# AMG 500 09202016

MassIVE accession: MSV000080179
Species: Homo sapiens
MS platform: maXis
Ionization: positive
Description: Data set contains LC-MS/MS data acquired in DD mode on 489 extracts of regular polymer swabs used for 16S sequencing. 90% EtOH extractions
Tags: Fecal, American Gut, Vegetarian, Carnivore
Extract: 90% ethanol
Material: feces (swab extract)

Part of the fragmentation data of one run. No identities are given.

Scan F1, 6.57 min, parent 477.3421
| m/z | rel. int. |
|---|---|
| 255.2322 | 100 |
| 283.2638 | 14 |
| 256.2356 | 13 |

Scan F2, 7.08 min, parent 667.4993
| m/z | rel. int. |
|---|---|
| 297.2788 | 100 |
| 298.2826 | 18 |
| 665.4252 | 12 |
| 283.2623 | 9 |
| 133.0853 | 8 |
| 89.0585 | 8 |
| 177.1111 | 4 |

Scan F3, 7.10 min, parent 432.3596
| m/z | rel. int. |
|---|---|
| 414.3503 | 100 |
| 151.0753 | 80 |
| 415.3527 | 24 |
| 150.0663 | 21 |
| 191.1074 | 13 |
| 152.0839 | 7 |
| 283.2638 | 6 |
| 123.0801 | 4 |
| 416.3504 | 4 |

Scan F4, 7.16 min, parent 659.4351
| m/z | rel. int. |
|---|---|
| 659.4344 | 100 |
| 657.4554 | 53 |
| 656.4431 | 6 |
| 311.2962 | 4 |
| 284.2659 | 4 |
| 89.0589 | 3 |
| 656.5314 | 3 |
| 133.0850 | 3 |

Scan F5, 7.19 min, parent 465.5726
| m/z | rel. int. |
|---|---|
| 201.2501 | 100 |
| 189.2448 | 49 |
| 215.2710 | 19 |
| 202.2554 | 18 |
| 145.1619 | 14 |
| 119.1360 | 12 |
| 213.2529 | 10 |
| 159.1842 | 9 |
| 147.1791 | 9 |
| 121.1525 | 9 |
| 161.2004 | 8 |
| 173.2054 | 8 |
| 133.1568 | 8 |
| 131.1404 | 7 |
| 93.1088 | 6 |
| 95.1256 | 6 |
| 249.2894 | 6 |
| 171.1873 | 5 |
| 149.1946 | 5 |
| 175.2246 | 5 |
| 135.1725 | 5 |
| 81.1044 | 5 |
| 109.1482 | 5 |
| 405.4629 | 5 |

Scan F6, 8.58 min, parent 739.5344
| m/z | rel. int. |
|---|---|
| 739.5343 | 100 |
| 227.2007 | 14 |
| 228.2042 | 5 |
| 736.5933 | 4 |
| 171.1377 | 4 |
| 737.5997 | 2 |
| 309.2792 | 2 |
| 283.2634 | 2 |
| 310.2815 | 1 |
| 199.1701 | 1 |
| 172.1411 | 1 |
| 595.4219 | 1 |
| 311.2910 | 1 |
| 457.2812 | 1 |
| 284.2659 | 1 |
| 255.2315 | 1 |
| 735.5799 | 1 |

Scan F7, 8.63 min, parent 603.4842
| m/z | rel. int. |
|---|---|
| 227.2005 | 100 |
| 283.2636 | 13 |
| 255.2323 | 12 |
| 171.1379 | 12 |
| 228.2045 | 12 |
| 199.1697 | 11 |

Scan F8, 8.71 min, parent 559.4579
| m/z | rel. int. |
|---|---|
| 227.2007 | 100 |
| 171.1380 | 21 |
| 283.2642 | 19 |
| 199.1694 | 14 |
| 228.2048 | 14 |
| 255.2298 | 11 |
| 367.3576 | 10 |

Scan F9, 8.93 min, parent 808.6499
| m/z | rel. int. |
|---|---|
| 255.2321 | 100 |
| 227.2008 | 97 |
| 808.6509 | 61 |
| 171.1382 | 29 |
| 311.2954 | 25 |
| 199.1691 | 22 |
| 256.2354 | 15 |
| 228.2046 | 15 |
| 283.2632 | 13 |
| 309.2798 | 7 |
| 312.2986 | 7 |
| 806.6368 | 5 |
| 200.1737 | 4 |

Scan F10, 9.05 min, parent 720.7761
| m/z | rel. int. |
|---|---|
| 227.2575 | 100 |
| 255.2951 | 91 |
| 720.7786 | 38 |
| 199.2203 | 21 |
| 256.3005 | 17 |
| 283.3356 | 14 |
| 228.2618 | 14 |
| 171.1808 | 11 |
| 311.3725 | 10 |
| 309.3557 | 9 |

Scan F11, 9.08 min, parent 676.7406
| m/z | rel. int. |
|---|---|
| 676.7410 | 100 |
| 255.2958 | 96 |
| 227.2570 | 95 |
| 171.1809 | 29 |
| 311.3702 | 28 |
| 228.2619 | 16 |
| 256.2998 | 14 |
| 312.3759 | 9 |
| 283.3340 | 7 |
| 199.2186 | 6 |

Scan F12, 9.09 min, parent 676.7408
| m/z | rel. int. |
|---|---|
| 255.2958 | 100 |
| 227.2578 | 87 |
| 676.7446 | 70 |
| 256.3005 | 19 |
| 283.3359 | 18 |
| 311.3722 | 18 |
| 199.2217 | 16 |
| 171.1800 | 10 |
| 228.2623 | 7 |

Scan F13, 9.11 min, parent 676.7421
| m/z | rel. int. |
|---|---|
| 227.2580 | 100 |
| 255.2962 | 72 |
| 676.7435 | 29 |
| 256.3024 | 16 |
| 199.2191 | 16 |
| 228.2623 | 12 |
| 311.3720 | 10 |
| 283.3352 | 9 |
| 171.1819 | 8 |

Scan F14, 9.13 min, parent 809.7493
| m/z | rel. int. |
|---|---|
| 809.7503 | 100 |
| 283.2977 | 5 |
| 284.3024 | 4 |
| 285.3059 | 2 |
| 312.3349 | 1 |
| 311.3352 | 1 |
| 805.8026 | 1 |
| 227.2276 | 1 |
| 255.2661 | 1 |
| 806.7888 | 1 |
| 807.6431 | 1 |

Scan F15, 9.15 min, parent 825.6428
| m/z | rel. int. |
|---|---|
| 825.6422 | 100 |
| 283.2643 | 6 |
| 284.2685 | 3 |
| 821.6934 | 2 |
| 569.4068 | 1 |
| 822.6782 | 1 |
| 823.6462 | 1 |
| 98.9853 | 1 |
| 435.3607 | 1 |
| 285.2664 | 1 |
| 312.2969 | 1 |
| 227.2009 | 1 |
| 133.0836 | 1 |
| 307.2672 | 1 |
| 311.3005 | 1 |

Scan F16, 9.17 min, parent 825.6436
| m/z | rel. int. |
|---|---|
| 825.6435 | 100 |
| 283.2621 | 6 |
| 284.2672 | 2 |
| 821.6918 | 1 |
| 255.2324 | 1 |
| 823.7348 | 1 |
| 256.2340 | 1 |
| 822.6964 | 1 |
| 98.9848 | 1 |
| 435.3582 | 1 |
| 227.1980 | 1 |
| 823.6766 | 1 |

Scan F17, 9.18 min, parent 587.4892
| m/z | rel. int. |
|---|---|
| 255.2318 | 100 |
| 227.2009 | 99 |
| 283.2618 | 32 |
| 199.1683 | 22 |
| 228.2028 | 21 |
| 418.2498 | 19 |
| 474.3137 | 16 |
| 530.3730 | 16 |
| 256.2373 | 16 |
| 362.1859 | 8 |
| 531.3798 | 7 |
| 171.1389 | 7 |
| 311.2962 | 6 |
| 363.1957 | 5 |
| 257.2371 | 5 |
| 200.1740 | 4 |
| 147.1204 | 4 |

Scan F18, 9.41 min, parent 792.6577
| m/z | rel. int. |
|---|---|
| 792.6574 | 100 |
| 227.2003 | 37 |
| 283.2626 | 28 |
| 255.2311 | 16 |
| 228.2028 | 7 |
| 790.6403 | 6 |
| 256.2369 | 5 |
| 309.2774 | 5 |
| 284.2692 | 4 |
| 311.2928 | 3 |
| 310.2858 | 3 |
| 83.0891 | 2 |
| 512.3710 | 2 |
| 787.5509 | 2 |
| 747.5655 | 1 |

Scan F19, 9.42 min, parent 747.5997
| m/z | rel. int. |
|---|---|
| 283.2635 | 100 |
| 227.2009 | 90 |
| 255.2326 | 52 |
| 284.2675 | 18 |
| 228.2027 | 16 |
| 256.2361 | 9 |
| 311.2943 | 9 |
| 199.1706 | 7 |

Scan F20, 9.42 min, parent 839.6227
| m/z | rel. int. |
|---|---|
| 839.6245 | 100 |
| 836.6897 | 21 |
| 227.1975 | 13 |
| 837.6799 | 11 |
| 255.2310 | 8 |
| 283.2629 | 7 |
| 835.6536 | 6 |
| 228.2016 | 5 |
| 309.2833 | 4 |
| 256.2362 | 4 |
| 284.2628 | 3 |
| 171.1463 | 2 |
| 311.2905 | 2 |
| 836.7540 | 2 |
| 90.0920 | 2 |
| 838.1183 | 2 |
| 835.5757 | 2 |
| 257.2392 | 2 |
| 310.2792 | 2 |
| 639.4533 | 2 |
| 837.5517 | 2 |
| 836.6176 | 1 |
| 271.2177 | 1 |
| 327.1815 | 1 |
| 557.3844 | 1 |
| 837.7962 | 1 |
| 498.4334 | 1 |
| 285.2769 | 1 |
| 357.1940 | 1 |
| 621.6904 | 1 |
| 834.7930 | 1 |
| 836.1767 | 1 |
| 415.3486 | 1 |

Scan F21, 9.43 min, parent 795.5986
| m/z | rel. int. |
|---|---|
| 795.5965 | 100 |
| 792.6569 | 13 |
| 283.2601 | 7 |
| 227.2028 | 5 |
| 284.2627 | 3 |
| 228.2086 | 2 |
| 255.2303 | 2 |
| 793.6554 | 2 |
| 310.2780 | 2 |
| 792.5887 | 1 |
| 513.3416 | 1 |
| 791.6507 | 1 |
| 209.0030 | 1 |
| 172.1436 | 1 |
| 793.9631 | 1 |
| 791.5486 | 1 |
| 229.2102 | 1 |
| 81.0673 | 1 |
| 613.4895 | 1 |
| 793.4602 | 1 |
| 793.4979 | 1 |
| 212.1533 | 1 |
| 312.2862 | 1 |
| 529.3527 | 1 |
| 183.0726 | 1 |
| 786.9233 | 1 |

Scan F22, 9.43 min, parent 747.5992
| m/z | rel. int. |
|---|---|
| 283.2627 | 100 |
| 227.2007 | 83 |
| 228.2011 | 26 |
| 255.2317 | 26 |
| 199.1684 | 22 |
| 284.2645 | 14 |
| 311.2966 | 13 |
| 256.2366 | 6 |
| 328.3017 | 5 |
| 341.2043 | 5 |
| 365.2670 | 4 |

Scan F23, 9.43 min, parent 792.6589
| m/z | rel. int. |
|---|---|
| 227.1999 | 100 |
| 309.2806 | 36 |
| 283.2627 | 33 |
| 255.2447 | 19 |
| 790.6288 | 18 |
| 310.2820 | 17 |
| 362.2484 | 9 |
| 626.6143 | 9 |
| 95.0855 | 8 |
| 473.4184 | 8 |
| 596.4208 | 8 |
| 513.3484 | 7 |
| 670.5653 | 7 |
| 305.8163 | 4 |

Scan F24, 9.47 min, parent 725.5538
| m/z | rel. int. |
|---|---|
| 725.5511 | 100 |
| 227.2020 | 2 |
| 228.2041 | 1 |
| 76.0373 | 1 |
| 525.3743 | 1 |
| 256.2285 | 1 |
| 266.1760 | 1 |
| 490.9388 | 1 |
| 723.8531 | 1 |
| 229.2052 | 1 |
| 497.3427 | 1 |
| 722.6007 | 1 |
| 283.2617 | 1 |
| 722.5670 | 1 |
| 255.2306 | 1 |
| 718.5058 | 1 |
| 723.6003 | 1 |
| 723.7595 | 1 |

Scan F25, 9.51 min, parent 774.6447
| m/z | rel. int. |
|---|---|
| 774.6489 | 100 |
| 770.5815 | 84 |
| 771.5842 | 81 |
| 309.2795 | 52 |
| 227.1994 | 48 |
| 772.5832 | 17 |
| 228.2040 | 12 |
| 310.2862 | 6 |
| 283.2618 | 6 |
| 199.1684 | 5 |
| 256.2358 | 5 |
| 89.0580 | 5 |
| 757.8909 | 5 |
| 150.1357 | 4 |
| 148.1230 | 4 |
| 175.1254 | 4 |
| 184.0013 | 4 |
| 563.9597 | 4 |
| 768.2275 | 4 |
| 771.4358 | 4 |

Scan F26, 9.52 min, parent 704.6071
| m/z | rel. int. |
|---|---|
| 704.6084 | 100 |
| 283.2653 | 65 |
| 227.2022 | 60 |
| 255.2337 | 28 |
| 284.2639 | 11 |
| 256.2327 | 7 |
| 701.3862 | 7 |
| 165.0963 | 6 |
| 311.3034 | 6 |
| 701.5048 | 5 |
| 309.2717 | 5 |
| 171.0163 | 5 |
| 225.2032 | 5 |
| 316.2798 | 5 |
| 240.2014 | 4 |
| 264.8057 | 4 |
| 228.1973 | 4 |
| 369.3375 | 4 |
| 399.2912 | 4 |
| 689.5532 | 4 |
| 304.1528 | 4 |
| 659.4472 | 3 |
| 109.1041 | 3 |
| 199.1754 | 3 |
| 249.2524 | 3 |
| 692.9351 | 3 |
| 686.5198 | 3 |
| 286.2760 | 3 |
| 698.2675 | 3 |

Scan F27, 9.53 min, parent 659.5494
| m/z | rel. int. |
|---|---|
| 283.2642 | 100 |
| 227.2020 | 94 |
| 255.2322 | 62 |
| 284.2664 | 13 |
| 228.2041 | 13 |
| 256.2380 | 11 |

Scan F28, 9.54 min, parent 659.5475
| m/z | rel. int. |
|---|---|
| 283.2639 | 100 |
| 227.1995 | 87 |
| 255.2319 | 55 |
| 228.2088 | 10 |
| 199.1720 | 8 |
| 284.2691 | 6 |
| 311.2909 | 5 |
| 256.2370 | 5 |

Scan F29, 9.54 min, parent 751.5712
| m/z | rel. int. |
|---|---|
| 751.5753 | 100 |
| 748.6257 | 11 |
| 749.6503 | 11 |
| 748.5337 | 8 |
| 749.5355 | 7 |
| 283.2604 | 6 |
| 227.2007 | 5 |
| 747.5319 | 4 |
| 748.4796 | 4 |
| 342.2872 | 4 |
| 706.9443 | 4 |
| 137.1357 | 4 |
| 255.2109 | 3 |
| 695.6270 | 3 |
| 173.1280 | 3 |
| 552.4140 | 3 |
| 270.1934 | 3 |
| 311.2846 | 2 |
| 310.2820 | 2 |
| 729.6306 | 2 |
| 136.1204 | 2 |
| 597.4536 | 2 |
| 228.2025 | 2 |
| 284.2609 | 2 |
| 694.5872 | 2 |
| 469.3076 | 1 |
| 693.4728 | 1 |
| 743.0971 | 1 |
| 284.3088 | 1 |
| 721.7361 | 1 |

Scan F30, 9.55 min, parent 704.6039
| m/z | rel. int. |
|---|---|
| 227.2012 | 100 |
| 704.6060 | 51 |
| 283.2652 | 22 |
| 309.2744 | 18 |
| 95.0832 | 12 |
| 284.2642 | 10 |
| 228.2008 | 9 |
| 701.4301 | 8 |
| 617.8328 | 7 |
| 196.1467 | 6 |
| 518.4437 | 6 |
| 507.3649 | 6 |
| 147.1169 | 6 |
| 166.1188 | 6 |
| 702.5943 | 6 |
| 111.0850 | 5 |
| 339.3352 | 5 |
| 176.1374 | 5 |
| 285.2655 | 5 |
| 199.1711 | 4 |
| 398.3116 | 4 |
| 197.1245 | 4 |
| 281.2522 | 4 |
| 290.1911 | 4 |

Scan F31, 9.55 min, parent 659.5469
| m/z | rel. int. |
|---|---|
| 283.2663 | 100 |
| 227.2017 | 65 |
| 255.2291 | 54 |
| 199.1695 | 29 |
| 228.2058 | 17 |
| 284.2649 | 13 |
| 269.2260 | 8 |
| 357.2897 | 7 |
| 117.0576 | 7 |
| 229.2081 | 7 |
| 285.2618 | 7 |
| 311.2928 | 7 |
| 311.7381 | 6 |
| 356.2881 | 6 |
| 308.2889 | 5 |
| 85.0251 | 5 |
| 416.3296 | 5 |
| 604.3735 | 5 |
| 657.9923 | 5 |
| 200.1707 | 5 |

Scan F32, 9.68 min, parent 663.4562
| m/z | rel. int. |
|---|---|
| 663.4568 | 100 |
| 607.3961 | 94 |
| 439.2052 | 57 |
| 495.2680 | 42 |
| 383.1413 | 29 |
| 551.3337 | 28 |
| 608.3937 | 28 |
| 327.0803 | 19 |
| 496.2731 | 15 |
| 251.0482 | 13 |
| 552.3381 | 10 |
| 609.4082 | 9 |
| 440.2062 | 8 |
| 328.0837 | 5 |
| 147.1195 | 5 |

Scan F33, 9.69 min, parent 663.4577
| m/z | rel. int. |
|---|---|
| 663.4562 | 100 |
| 607.3961 | 67 |
| 439.2039 | 60 |
| 495.2681 | 47 |
| 608.3958 | 33 |
| 327.0795 | 30 |
| 383.1431 | 30 |
| 551.3307 | 29 |
| 440.2076 | 14 |
| 496.2737 | 14 |
| 251.0483 | 8 |
| 552.3356 | 8 |
| 384.1412 | 7 |
| 441.2102 | 4 |
| 609.4134 | 4 |
| 363.1701 | 3 |
| 497.2661 | 3 |

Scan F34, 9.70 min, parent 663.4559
| m/z | rel. int. |
|---|---|
| 663.4558 | 100 |
| 607.3930 | 77 |
| 439.2042 | 67 |
| 495.2706 | 48 |
| 551.3311 | 36 |
| 327.0816 | 33 |
| 383.1421 | 26 |
| 608.4003 | 23 |
| 440.2118 | 17 |
| 496.2694 | 14 |
| 251.0473 | 11 |
| 384.1484 | 9 |
| 552.3345 | 6 |
| 328.0821 | 6 |
| 553.3323 | 5 |
| 307.1138 | 4 |
| 609.3962 | 4 |
| 363.1743 | 3 |

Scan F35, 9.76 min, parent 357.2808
| m/z | rel. int. |
|---|---|
| 357.2816 | 100 |
| 121.1014 | 26 |
| 195.1364 | 26 |
| 119.0888 | 24 |
| 213.1700 | 24 |
| 161.1302 | 22 |
| 216.1839 | 18 |
| 181.1230 | 13 |
| 85.0651 | 12 |
| 215.1798 | 12 |
| 133.1030 | 11 |
| 138.1359 | 11 |
| 263.2089 | 11 |
| 261.1906 | 11 |
| 135.1153 | 10 |
| 189.1642 | 10 |
| 105.0683 | 10 |
| 189.1310 | 9 |
| 79.0548 | 8 |
| 201.1310 | 8 |
| 301.2100 | 8 |
| 93.0704 | 8 |
| 249.1830 | 7 |
| 167.1077 | 6 |
| 82.0717 | 4 |

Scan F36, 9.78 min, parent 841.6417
| m/z | rel. int. |
|---|---|
| 841.6426 | 100 |
| 838.6872 | 15 |
| 837.6866 | 12 |
| 839.6860 | 5 |
| 283.2646 | 4 |
| 255.2309 | 1 |
| 216.0717 | 1 |
| 312.3188 | 1 |
| 491.6633 | 1 |
| 838.9227 | 1 |
| 284.2741 | 1 |
| 828.1428 | 1 |
| 256.2330 | 1 |
| 679.4837 | 1 |
| 768.8882 | 1 |
| 309.2712 | 1 |

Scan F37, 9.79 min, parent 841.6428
| m/z | rel. int. |
|---|---|
| 841.6440 | 100 |
| 837.6851 | 7 |
| 838.6876 | 5 |
| 283.2615 | 3 |
| 255.2331 | 2 |
| 839.6853 | 2 |
| 284.2651 | 2 |
| 227.2005 | 1 |
| 311.2978 | 1 |
| 256.2252 | 1 |
| 228.2028 | 1 |

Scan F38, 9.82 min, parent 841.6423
| m/z | rel. int. |
|---|---|
| 841.6418 | 100 |
| 837.6776 | 6 |
| 838.6863 | 2 |
| 311.2940 | 2 |
| 227.1971 | 2 |
| 839.6793 | 1 |
| 255.2392 | 1 |
| 283.2676 | 1 |
| 312.3048 | 1 |
| 557.3658 | 1 |
| 614.4438 | 1 |
| 313.3070 | 1 |
| 545.2007 | 1 |
| 613.4263 | 1 |
| 310.2805 | 1 |

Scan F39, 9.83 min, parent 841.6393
| m/z | rel. int. |
|---|---|
| 841.6422 | 100 |
| 837.6863 | 9 |
| 309.2812 | 5 |
| 838.6862 | 4 |
| 255.2322 | 4 |
| 839.6788 | 4 |
| 311.2907 | 2 |
| 227.2000 | 1 |
| 837.4789 | 1 |
| 199.1501 | 1 |
| 557.3859 | 1 |
| 613.4327 | 1 |
| 263.2022 | 1 |
| 812.2163 | 1 |
| 703.4877 | 1 |
| 585.3923 | 1 |
| 839.5364 | 1 |
| 312.3015 | 1 |
| 512.4599 | 1 |
| 824.9182 | 1 |
| 833.6844 | 1 |
| 803.6015 | 1 |
| 825.1777 | 1 |
| 829.6946 | 1 |
| 830.5583 | 1 |
| 284.2725 | 1 |
| 525.3638 | 1 |

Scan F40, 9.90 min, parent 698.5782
| m/z | rel. int. |
|---|---|
| 416.3205 | 100 |
| 417.3181 | 23 |
| 323.2729 | 20 |
| 341.2838 | 18 |
| 695.5765 | 14 |
| 109.0987 | 7 |
| 203.1828 | 7 |
| 81.0715 | 6 |
| 161.1371 | 6 |
| 284.2661 | 6 |
| 76.0433 | 6 |
| 133.1044 | 5 |
| 311.2954 | 5 |
| 651.5298 | 5 |
| 268.2072 | 5 |
| 696.5459 | 5 |
| 121.1019 | 4 |
| 215.1483 | 4 |
| 231.1787 | 4 |
